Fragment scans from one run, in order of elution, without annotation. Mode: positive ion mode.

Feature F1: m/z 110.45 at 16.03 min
51.0209 <6>
53.0368 <5>
55.0533 <11>
58.0640 <100>
59.0717 <31>
62.9284 <32>
64.9251 <6>
65.0360 <8>
65.0382 <9>
66.0326 <7>
67.0529 <9>
77.0368 <9>
77.0405 <5>
79.0520 <9>
80.9706 <12>
80.9732 <10>
81.0692 <4>
91.0509 <5>
91.0536 <6>
93.0429 <9>

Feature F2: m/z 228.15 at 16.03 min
55.0512 <100>
55.0533 <86>
57.0692 <67>
67.0518 <71>
77.0380 <73>
79.0532 <74>
81.0679 <41>
83.0479 <40>
91.0496 <42>
91.0523 <61>
91.0550 <60>
93.0672 <98>
93.0727 <41>
95.0824 <39>
98.9817 <41>
105.0654 <58>
105.0683 <83>
107.0474 <55>
119.0802 <42>
119.0863 <43>
121.0630 <41>
133.0977 <45>
145.1017 <49>
155.0682 <43>
161.0919 <54>
161.0955 <53>
224.1223 <50>
224.1265 <39>

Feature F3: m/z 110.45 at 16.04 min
51.0218 <4>
55.0533 <14>
58.0640 <100>
59.0717 <33>
62.9272 <33>
64.9262 <7>
65.0359 <7>
66.0337 <4>
67.0529 <8>
69.0679 <4>
77.0355 <11>
79.0507 <6>
79.0532 <8>
80.9718 <14>
91.0522 <8>
93.0428 <13>

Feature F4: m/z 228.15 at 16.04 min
55.0522 <84>
55.0543 <75>
57.0681 <97>
58.0640 <53>
67.0529 <43>
77.0379 <96>
77.0404 <56>
79.0532 <51>
81.0666 <45>
91.0509 <61>
91.0536 <100>
91.0563 <49>
93.0686 <76>
93.0713 <73>
95.0837 <41>
95.0864 <48>
98.9816 <42>
98.9844 <43>
105.0668 <67>
105.0696 <75>
105.0725 <42>
107.0851 <47>
109.0977 <38>
121.0629 <40>
155.0699 <59>
161.0954 <70>
215.1229 <42>
224.1264 <44>

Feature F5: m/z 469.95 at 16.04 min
57.0681 <18>
142.9352 <29>
149.0187 <17>
164.9147 <57>
180.8941 <26>
306.8551 <19>
328.8435 <15>
441.2910 <16>
441.8072 <16>
443.2129 <100>
444.2035 <15>
445.1359 <16>
445.3077 <17>
448.2691 <24>
449.2683 <16>
451.2193 <17>
455.3138 <24>
459.1832 <70>
460.1854 <23>
461.2913 <15>

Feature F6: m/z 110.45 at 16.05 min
51.0218 <4>
55.0533 <13>
58.0640 <100>
59.0717 <30>
62.9272 <30>
64.9262 <7>
65.0382 <7>
66.0326 <6>
67.0529 <9>
67.0563 <10>
77.0367 <8>
79.0532 <7>
80.9731 <13>
91.0509 <7>
91.0536 <5>
93.0415 <10>
93.0442 <11>

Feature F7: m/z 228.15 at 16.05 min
55.0522 <76>
55.0543 <84>
57.0670 <57>
57.0692 <52>
67.0529 <59>
69.0703 <42>
77.0379 <80>
79.0494 <39>
79.0519 <67>
81.0691 <48>
83.0478 <31>
91.0536 <100>
93.0699 <80>
95.0837 <31>
95.0864 <32>
105.0682 <95>
105.0711 <60>
107.0473 <49>
107.0837 <37>
111.0433 <47>
119.0495 <48>
120.0533 <34>
121.0984 <40>
155.0699 <54>
165.0571 <34>
207.0284 <39>
207.0325 <37>
215.1270 <38>

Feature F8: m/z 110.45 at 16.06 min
51.0208 <6>
55.0522 <12>
58.0639 <100>
59.0716 <26>
62.9272 <38>
62.9617 <4>
64.9261 <9>
65.0370 <7>
65.0393 <6>
67.0528 <8>
67.0563 <6>
69.0434 <5>
77.0367 <11>
79.0531 <8>
80.9705 <8>
80.9731 <13>
91.0522 <9>
93.0428 <11>
93.0455 <12>

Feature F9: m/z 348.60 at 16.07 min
55.0511 <13>
55.0532 <14>
88.0724 <17>
88.0750 <14>
98.9802 <20>
98.9830 <16>
106.0836 <17>
119.0831 <23>
119.0907 <10>
164.9182 <21>
164.9254 <11>
192.0981 <40>
203.0443 <11>
203.0503 <17>
203.0563 <20>
210.1078 <100>
211.1061 <10>
211.1122 <14>
310.3469 <12>
326.9647 <11>
327.0840 <12>
330.3291 <10>
330.3393 <13>
331.2073 <12>
332.3350 <16>
338.3400 <31>
338.3477 <24>
339.3426 <10>

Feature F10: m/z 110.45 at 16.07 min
51.0218 <4>
55.0522 <11>
58.0639 <100>
59.0716 <23>
62.9283 <29>
64.9261 <9>
65.0359 <7>
65.0381 <7>
66.0325 <5>
67.0540 <10>
77.0367 <9>
79.0531 <7>
80.9718 <11>
91.0522 <6>
91.0562 <5>
93.0428 <11>
103.9516 <5>

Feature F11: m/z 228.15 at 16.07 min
55.0522 <79>
55.0543 <88>
57.0681 <100>
57.0702 <64>
58.0628 <40>
67.0505 <49>
67.0540 <47>
69.0691 <50>
77.0367 <88>
79.0519 <87>
79.0556 <40>
81.0678 <43>
81.0704 <46>
83.0465 <42>
91.0535 <95>
93.0671 <80>
95.0822 <45>
95.0863 <56>
105.0667 <85>
105.0710 <52>
107.0473 <42>
111.0417 <56>
111.0447 <41>
119.0463 <43>
119.0846 <59>
120.0517 <44>
121.0628 <53>
165.0516 <51>

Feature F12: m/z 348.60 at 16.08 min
55.0511 <11>
55.0532 <11>
69.0667 <10>
70.0643 <21>
83.0836 <10>
88.0737 <16>
98.9802 <14>
98.9830 <19>
106.0836 <26>
119.0816 <18>
119.0846 <21>
164.9164 <16>
164.9254 <9>
192.1000 <29>
203.0503 <16>
210.1058 <82>
210.1099 <100>
211.1081 <9>
211.1122 <10>
310.3444 <9>
327.0789 <12>
330.3316 <9>
330.3367 <13>
332.3247 <11>
336.2466 <9>
338.3323 <17>
338.3374 <30>
338.3426 <35>

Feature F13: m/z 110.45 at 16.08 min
51.0219 <5>
55.0533 <16>
58.0640 <100>
59.0717 <22>
62.9272 <34>
62.9317 <6>
64.9250 <9>
65.0359 <8>
65.0382 <8>
66.0314 <5>
67.0529 <8>
77.0367 <11>
77.0392 <8>
79.0519 <9>
80.9719 <9>
91.0496 <5>
91.0536 <7>
93.0428 <9>

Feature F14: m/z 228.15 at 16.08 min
55.0512 <55>
55.0533 <68>
57.0692 <90>
57.0713 <42>
58.0640 <42>
58.0661 <35>
67.0529 <41>
69.0691 <33>
71.0856 <38>
77.0367 <65>
77.0392 <71>
79.0532 <64>
81.0679 <41>
91.0522 <61>
93.0672 <100>
93.0699 <83>
95.0837 <76>
105.0668 <61>
109.1007 <48>
111.0403 <37>
111.0433 <35>
119.0786 <37>
119.0832 <52>
121.0629 <48>
121.1000 <34>
155.0699 <36>
165.0554 <39>
215.1208 <42>

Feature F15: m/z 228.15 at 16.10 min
55.0522 <99>
55.0553 <65>
57.0681 <80>
58.0629 <37>
58.0650 <49>
67.0506 <36>
67.0529 <38>
69.0679 <51>
71.0844 <40>
77.0380 <93>
79.0532 <63>
81.0692 <42>
91.0509 <65>
91.0536 <62>
93.0672 <100>
93.0699 <95>
95.0851 <38>
98.9845 <45>
105.0668 <55>
105.0697 <59>
107.0474 <51>
111.0403 <46>
119.0847 <45>
120.0548 <41>
121.0629 <46>
165.0517 <47>
215.1229 <41>
224.1243 <39>

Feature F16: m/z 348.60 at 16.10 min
55.0501 <12>
55.0533 <16>
57.0681 <11>
69.0668 <13>
69.0691 <11>
70.0632 <18>
88.0738 <26>
88.0791 <13>
98.9803 <16>
98.9831 <25>
106.0851 <33>
106.0895 <12>
119.0832 <12>
119.0862 <17>
164.9129 <12>
164.9165 <20>
164.9201 <13>
164.9237 <12>
192.0963 <21>
203.0484 <17>
210.1080 <100>
210.1202 <13>
211.1144 <12>
327.0767 <12>
327.0818 <13>
330.3293 <17>
338.3351 <31>
338.3403 <55>

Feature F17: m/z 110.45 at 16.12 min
51.0209 <6>
51.0229 <6>
55.0523 <16>
58.0640 <100>
59.0717 <30>
62.9284 <40>
64.9262 <8>
65.0360 <8>
66.0315 <6>
66.0349 <4>
67.0529 <10>
69.0423 <5>
77.0355 <9>
77.0392 <11>
79.0520 <8>
80.9732 <12>
91.0496 <4>
91.0523 <7>
91.0550 <8>
93.0429 <12>

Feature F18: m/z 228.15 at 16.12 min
55.0523 <54>
57.0671 <63>
57.0692 <49>
57.0713 <33>
58.0640 <41>
67.0541 <38>
69.0692 <47>
71.0833 <36>
77.0368 <70>
79.0532 <60>
83.0466 <53>
83.0504 <37>
91.0536 <68>
93.0673 <83>
93.0700 <100>
95.0837 <42>
98.9831 <33>
105.0683 <46>
107.0460 <40>
107.0489 <33>
107.0866 <31>
119.0832 <33>
119.0863 <34>
121.0630 <39>
155.0700 <33>
165.0536 <35>
215.1230 <35>
224.1244 <37>

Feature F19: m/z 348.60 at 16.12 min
55.0523 <11>
69.0692 <16>
70.0609 <14>
83.0850 <13>
88.0725 <26>
98.9789 <16>
98.9831 <21>
98.9859 <15>
106.0823 <27>
164.9166 <20>
164.9220 <20>
164.9256 <10>
192.0964 <24>
192.1003 <23>
192.1042 <18>
203.0466 <10>
203.0506 <16>
210.1081 <100>
211.1125 <10>
211.1166 <12>
327.0743 <16>
327.0794 <18>
328.0830 <11>
328.0932 <10>
330.3423 <12>
338.3379 <35>
338.3534 <10>
339.3483 <10>

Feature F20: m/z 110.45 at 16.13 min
51.0219 <6>
53.0368 <5>
55.0522 <15>
58.0640 <100>
59.0717 <30>
62.9272 <27>
64.9250 <7>
65.0382 <8>
66.0314 <4>
66.0337 <5>
67.0529 <9>
69.0423 <6>
70.0620 <4>
77.0379 <9>
77.0404 <4>
79.0519 <7>
80.9706 <9>
80.9731 <8>
91.0522 <7>
93.0428 <11>

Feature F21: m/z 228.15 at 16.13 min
55.0533 <100>
57.0702 <81>
58.0629 <39>
67.0540 <40>
69.0668 <47>
77.0355 <66>
77.0379 <89>
79.0507 <51>
79.0532 <59>
81.0654 <43>
81.0692 <67>
83.0465 <40>
91.0509 <92>
93.0658 <83>
93.0699 <84>
95.0823 <45>
98.9830 <44>
105.0682 <58>
107.0474 <40>
107.0851 <38>
111.0418 <74>
111.0462 <37>
119.0479 <41>
119.0801 <48>
119.0847 <51>
121.0644 <37>
155.0664 <45>
165.0517 <40>

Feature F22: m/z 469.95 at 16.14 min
164.9183 <80>
180.8922 <17>
306.8527 <17>
322.8253 <19>
439.2262 <16>
441.2999 <18>
441.8043 <20>
443.2040 <61>
444.2094 <19>
448.2691 <28>
451.2104 <41>
451.2224 <67>
452.2278 <38>
453.3062 <16>
455.3079 <22>
459.1832 <100>
460.1855 <24>
461.1828 <18>
463.1897 <35>
467.1894 <16>

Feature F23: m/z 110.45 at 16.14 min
55.0533 <10>
58.0640 <100>
59.0706 <21>
59.0727 <20>
62.9283 <25>
64.9250 <7>
65.0359 <6>
65.0382 <8>
66.0314 <4>
67.0529 <7>
77.0367 <10>
79.0519 <6>
80.9719 <10>
80.9756 <6>
91.0509 <4>
91.0536 <5>
93.0415 <8>

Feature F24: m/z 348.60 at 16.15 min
55.0512 <12>
55.0533 <15>
57.0681 <13>
83.0875 <12>
88.0711 <16>
88.0738 <21>
98.9817 <29>
98.9844 <19>
102.0894 <12>
106.0837 <30>
106.0866 <16>
164.9147 <13>
164.9201 <17>
192.0943 <24>
192.0982 <19>
192.1021 <12>
203.0444 <11>
203.0504 <14>
210.1080 <100>
211.1062 <16>
211.1123 <15>
327.0690 <11>
327.0792 <23>
330.3369 <14>
338.3299 <13>
338.3351 <24>
338.3428 <19>
338.3531 <13>

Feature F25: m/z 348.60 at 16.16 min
55.0533 <10>
88.0751 <18>
98.9789 <11>
98.9831 <26>
106.0808 <9>
106.0837 <13>
164.9166 <8>
164.9202 <17>
164.9238 <8>
164.9274 <8>
185.0394 <8>
186.9097 <12>
186.9136 <9>
192.0983 <21>
203.0525 <17>
210.1060 <100>
210.1101 <78>
211.1104 <8>
326.9600 <11>
326.9676 <10>
327.0742 <9>
327.0819 <8>
330.3294 <9>
330.3371 <11>
330.3422 <8>
334.2318 <9>
338.3378 <18>
338.3456 <15>

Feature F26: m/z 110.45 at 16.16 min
51.0209 <4>
55.0522 <14>
58.0640 <100>
59.0717 <28>
62.9284 <34>
64.9262 <10>
65.0371 <9>
66.0314 <5>
67.0506 <8>
67.0540 <10>
77.0368 <7>
77.0392 <7>
79.0520 <8>
80.9719 <12>
91.0523 <7>
93.0442 <13>
93.0469 <6>
103.9532 <5>

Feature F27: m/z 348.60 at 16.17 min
57.0671 <8>
73.0436 <8>
88.0725 <14>
98.9817 <18>
106.0837 <12>
164.9148 <9>
164.9184 <12>
164.9238 <7>
186.9097 <11>
192.0964 <21>
192.1022 <17>
203.0505 <16>
203.0565 <8>
210.1060 <100>
210.1101 <82>
211.1104 <9>
211.1145 <8>
326.9626 <8>
327.0717 <14>
327.0768 <15>
327.0819 <16>
327.0869 <13>
328.0804 <10>
330.3346 <10>
330.3397 <10>
338.3326 <9>
338.3430 <9>
338.3481 <9>

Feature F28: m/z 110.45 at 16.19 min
51.0209 <4>
55.0533 <15>
58.0640 <100>
59.0717 <27>
62.9273 <32>
64.9251 <9>
65.0371 <9>
67.0529 <8>
69.0435 <4>
77.0368 <11>
79.0520 <7>
80.9732 <12>
91.0523 <7>
93.0429 <13>

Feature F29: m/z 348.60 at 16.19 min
57.0660 <9>
88.0752 <9>
98.9845 <23>
106.0823 <10>
164.9166 <16>
164.9256 <15>
186.9098 <13>
192.0984 <29>
203.0466 <12>
203.0566 <12>
210.1061 <100>
211.1044 <15>
211.1125 <20>
326.9627 <18>
327.0744 <13>
328.0805 <9>
330.3372 <16>
331.2053 <8>
335.2285 <10>
338.3354 <14>

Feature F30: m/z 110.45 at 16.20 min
51.0228 <4>
55.0178 <4>
55.0532 <16>
58.0639 <100>
59.0716 <27>
62.9272 <29>
62.9328 <5>
64.9261 <7>
65.0359 <8>
66.0325 <5>
67.0528 <10>
69.0423 <4>
69.0446 <5>
77.0379 <11>
79.0494 <6>
79.0519 <9>
80.9718 <11>
91.0495 <4>
91.0536 <6>
93.0428 <12>
93.0469 <6>
103.9560 <4>

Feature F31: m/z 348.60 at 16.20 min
57.0670 <12>
69.0679 <8>
71.0832 <12>
89.0593 <9>
98.9816 <21>
121.0984 <11>
164.9164 <19>
164.9237 <12>
192.0923 <11>
192.0962 <26>
192.1001 <28>
203.0444 <10>
203.0504 <14>
203.0564 <11>
210.1059 <100>
210.1160 <44>
211.1102 <13>
211.1163 <12>
326.9674 <8>
326.9750 <8>
327.0740 <14>
327.0816 <15>
328.0827 <9>
330.3343 <15>
330.3394 <11>
336.2467 <9>
338.3376 <9>
338.3427 <13>

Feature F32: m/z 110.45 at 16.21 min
51.0208 <5>
55.0522 <14>
56.0483 <4>
58.0639 <100>
59.0716 <27>
62.9272 <33>
64.9250 <7>
64.9284 <5>
65.0370 <7>
65.0393 <7>
66.0325 <6>
67.0528 <9>
69.0423 <4>
77.0367 <9>
77.0392 <8>
79.0519 <6>
80.9718 <11>
91.0536 <6>
93.0428 <14>

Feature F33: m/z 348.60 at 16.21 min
57.0681 <7>
88.0711 <12>
88.0751 <11>
98.9802 <20>
98.9872 <7>
106.0851 <9>
164.9146 <8>
164.9182 <18>
164.9237 <9>
164.9273 <7>
186.9096 <10>
186.9134 <7>
192.0923 <17>
192.0982 <17>
192.1021 <10>
203.0484 <11>
203.0524 <18>
210.1059 <100>
210.1120 <58>
211.1123 <10>
283.2599 <8>
326.9598 <8>
327.0740 <11>
327.0791 <9>
328.0750 <7>
330.3292 <9>
330.3394 <12>
333.1417 <9>

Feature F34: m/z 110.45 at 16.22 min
51.0219 <6>
55.0522 <14>
58.0640 <100>
59.0727 <23>
62.9283 <27>
64.9273 <6>
65.0371 <8>
66.0314 <5>
66.0337 <5>
67.0529 <9>
69.0411 <4>
77.0379 <10>
79.0507 <6>
79.0532 <8>
80.9719 <10>
91.0536 <6>
93.0428 <10>

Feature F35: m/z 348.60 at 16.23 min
57.0670 <9>
57.0692 <10>
73.0447 <11>
88.0751 <15>
98.9789 <12>
98.9830 <21>
106.0851 <11>
164.9165 <14>
164.9219 <23>
164.9255 <10>
164.9291 <10>
192.0924 <15>
192.0982 <21>
192.1021 <29>
203.0524 <16>
210.1080 <100>
211.1062 <10>
211.1123 <11>
211.1185 <9>
326.9649 <10>
326.9700 <10>
327.0716 <12>
327.0766 <12>
327.0817 <18>
330.3268 <11>
330.3318 <13>
333.1393 <15>
333.1444 <13>

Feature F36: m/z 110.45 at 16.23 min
51.0219 <6>
55.0533 <14>
58.0640 <100>
59.0717 <23>
62.9272 <31>
64.9262 <8>
65.0371 <8>
66.0337 <4>
67.0529 <10>
77.0367 <12>
79.0532 <8>
80.9706 <11>
80.9731 <11>
91.0536 <8>
93.0442 <10>
103.9531 <5>

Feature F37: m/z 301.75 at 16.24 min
57.0670 <15>
57.0734 <10>
58.0629 <13>
71.0833 <10>
77.0367 <10>
91.0496 <16>
91.0522 <13>
91.0549 <13>
95.0850 <13>
105.0668 <10>
105.0682 <10>
105.0725 <13>
107.0808 <13>
121.1000 <10>
121.1015 <10>
135.0433 <100>
135.0514 <15>
161.0936 <50>
161.0972 <57>
161.1025 <17>
164.9147 <14>
164.9183 <33>
164.9237 <17>
186.9039 <13>
212.2357 <17>
265.1516 <10>
265.1562 <10>
299.1215 <10>

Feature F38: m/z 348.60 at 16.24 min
57.0713 <10>
71.0844 <11>
73.0459 <11>
88.0698 <9>
88.0738 <16>
98.9830 <17>
164.9183 <27>
164.9219 <16>
185.0374 <12>
185.0412 <12>
192.0904 <11>
192.0943 <25>
192.0982 <22>
192.1040 <13>
203.0504 <18>
203.0564 <11>
210.1080 <100>
211.1103 <13>
211.1144 <16>
326.9573 <10>
327.0792 <13>
330.3318 <10>
330.3369 <13>
330.3420 <10>
333.1418 <17>
333.1520 <18>
333.1572 <10>
334.1521 <12>

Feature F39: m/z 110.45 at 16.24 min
51.0219 <5>
53.0368 <4>
55.0523 <11>
55.0564 <5>
58.0640 <100>
59.0717 <23>
62.9273 <30>
64.9251 <7>
64.9273 <7>
65.0371 <9>
66.0326 <5>
67.0529 <7>
77.0355 <15>
77.0380 <15>
79.0520 <9>
80.9732 <9>
91.0536 <6>
92.0234 <5>
93.0429 <10>

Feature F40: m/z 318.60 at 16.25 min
77.0355 <12>
95.0810 <13>
98.9817 <33>
98.9845 <30>
135.0434 <100>
136.0469 <8>
152.0571 <12>
153.0697 <13>
154.1205 <15>
154.1257 <9>
161.0937 <69>
161.0973 <54>
161.1009 <29>
162.0966 <9>
215.0242 <13>
223.1105 <10>
312.3190 <13>
312.3239 <9>
312.3314 <8>
312.3661 <10>
313.2326 <15>
313.2375 <14>
314.2794 <29>
314.2869 <28>
314.2919 <28>
314.2969 <11>
315.2857 <10>
315.2981 <9>

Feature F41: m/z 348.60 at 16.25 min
55.0533 <10>
57.0692 <10>
73.0460 <13>
98.9803 <18>
98.9831 <16>
164.9148 <26>
164.9202 <20>
164.9274 <10>
192.0984 <27>
192.1022 <19>
203.0506 <14>
210.1102 <100>
210.1142 <57>
211.1084 <12>
211.1145 <14>
326.9601 <11>
326.9652 <12>
327.0692 <16>
327.0794 <18>
330.3295 <10>
330.3346 <12>
331.2129 <10>
333.1420 <30>
333.1472 <33>
333.1523 <20>
334.1523 <10>
334.2447 <10>
344.3446 <11>

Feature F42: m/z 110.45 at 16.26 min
51.0209 <9>
53.0368 <4>
55.0523 <12>
58.0640 <100>
59.0717 <22>
62.9284 <29>
64.9251 <6>
65.0371 <8>
66.0326 <5>
67.0518 <8>
67.0541 <11>
69.0423 <4>
77.0368 <26>
79.0520 <9>
80.9732 <11>
91.0510 <7>
92.0234 <8>
93.0429 <10>
93.0456 <9>

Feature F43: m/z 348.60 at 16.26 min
58.0661 <10>
73.0448 <12>
88.0752 <24>
98.9803 <17>
164.9166 <19>
164.9202 <13>
164.9274 <13>
192.0964 <25>
192.1003 <26>
192.1081 <11>
203.0486 <14>
203.0526 <18>
210.1081 <100>
211.1104 <13>
327.0718 <12>
327.0794 <13>
328.0779 <9>
330.3295 <10>
333.1395 <26>
333.1446 <39>
333.1497 <38>
333.1574 <13>
334.1421 <11>
334.1472 <9>
336.2496 <13>
337.2285 <11>
344.3472 <9>
344.3524 <11>

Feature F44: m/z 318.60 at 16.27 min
98.9816 <15>
107.0473 <8>
135.0416 <100>
135.0449 <90>
136.0451 <13>
136.0484 <12>
153.0678 <11>
161.0918 <63>
161.0954 <57>
161.1061 <8>
162.0947 <11>
162.1001 <10>
215.0240 <10>
233.0314 <9>
251.0439 <8>
311.1637 <13>
312.3212 <12>
312.3286 <15>
312.3336 <9>
312.3584 <12>
312.3658 <8>
313.2273 <8>
313.2348 <15>
314.2841 <34>
314.2891 <25>
315.2829 <10>
315.2879 <13>
316.2907 <8>

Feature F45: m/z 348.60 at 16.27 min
98.9788 <16>
98.9816 <20>
164.9147 <11>
164.9183 <19>
164.9237 <10>
186.9115 <9>
192.0962 <15>
192.1001 <20>
192.1060 <11>
203.0524 <11>
203.0564 <8>
210.1039 <53>
210.1100 <100>
211.1143 <11>
324.3278 <7>
326.9649 <10>
326.9700 <8>
327.0690 <9>
327.0817 <10>
330.3318 <15>
330.3394 <14>
333.1341 <13>
333.1418 <34>
333.1469 <41>
334.1469 <8>
334.1520 <10>
344.3443 <9>
344.3547 <11>

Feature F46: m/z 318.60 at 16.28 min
77.0367 <8>
98.9802 <13>
98.9844 <12>
135.0351 <13>
135.0416 <100>
152.0587 <10>
152.0621 <8>
153.0661 <13>
154.1186 <8>
161.0936 <65>
161.0972 <64>
162.0983 <8>
215.0240 <10>
223.1061 <8>
233.0379 <8>
251.0462 <10>
312.3286 <24>
312.3360 <14>
312.3584 <9>
312.3633 <10>
313.2323 <11>
313.2373 <11>
314.2717 <20>
314.2767 <41>
314.2816 <41>
314.2866 <34>
315.1907 <10>
315.2779 <8>

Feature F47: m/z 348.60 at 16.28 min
88.0738 <7>
95.0864 <6>
98.9816 <22>
164.9147 <14>
164.9291 <10>
185.0430 <9>
186.9096 <8>
192.0962 <21>
203.0444 <9>
210.1100 <100>
211.1103 <11>
326.9674 <13>
327.0740 <15>
328.0904 <10>
330.3369 <17>
331.1998 <7>
333.1443 <48>
334.1469 <12>
338.3402 <10>
344.3521 <13>

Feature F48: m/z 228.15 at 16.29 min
55.0533 <63>
55.0554 <45>
57.0681 <100>
58.0629 <28>
67.0518 <28>
77.0368 <56>
77.0392 <62>
79.0532 <36>
81.0667 <38>
83.0479 <27>
91.0510 <60>
91.0550 <62>
93.0673 <66>
95.0837 <33>
105.0683 <38>
105.0712 <28>
107.0460 <32>
107.0489 <31>
109.0963 <26>
111.0434 <37>
119.0848 <27>
120.0549 <28>
121.0630 <28>
165.0518 <28>
179.1050 <30>
215.1189 <28>
215.1230 <36>
215.1271 <27>

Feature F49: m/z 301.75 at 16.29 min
55.0512 <9>
55.0533 <9>
57.0671 <9>
58.0629 <7>
67.0552 <7>
69.0680 <11>
81.0717 <7>
91.0510 <11>
91.0536 <12>
105.0668 <9>
107.0431 <7>
107.0474 <7>
107.0837 <7>
109.0978 <9>
119.0832 <7>
133.0977 <10>
135.0401 <100>
146.0706 <7>
154.1187 <7>
161.0937 <73>
164.9166 <13>
164.9202 <12>
164.9238 <13>
164.9292 <10>
186.9097 <9>
186.9117 <9>
186.9136 <9>
210.1061 <9>

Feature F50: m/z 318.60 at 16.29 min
77.0355 <14>
98.9803 <20>
98.9831 <13>
98.9859 <9>
135.0434 <100>
153.0662 <13>
161.0955 <96>
161.0991 <33>
162.0912 <10>
162.0984 <13>
164.9184 <10>
173.1306 <9>
180.8905 <9>
186.9117 <10>
215.0201 <9>
215.0304 <18>
312.3214 <21>
312.3313 <19>
312.3561 <13>
312.3686 <15>
313.2301 <12>
313.2350 <9>
314.2819 <48>
314.2869 <29>
314.2943 <28>
315.1909 <9>
315.2831 <15>
315.2906 <11>

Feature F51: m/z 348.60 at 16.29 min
81.0705 <9>
98.9831 <26>
164.9130 <15>
164.9184 <24>
164.9220 <12>
164.9256 <8>
186.9097 <11>
192.0964 <25>
192.1022 <20>
203.0485 <11>
203.0546 <10>
210.1000 <28>
210.1061 <97>
210.1101 <100>
211.1084 <11>
326.9575 <13>
326.9651 <9>
327.0743 <16>
327.0819 <10>
328.0830 <8>
330.3397 <15>
331.2103 <8>
333.1471 <59>
334.1472 <10>
334.1523 <10>
334.2370 <13>
344.3472 <14>
344.3550 <11>

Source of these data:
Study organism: Water
Method: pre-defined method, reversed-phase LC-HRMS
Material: drinking water passive sampler extract
MassIVE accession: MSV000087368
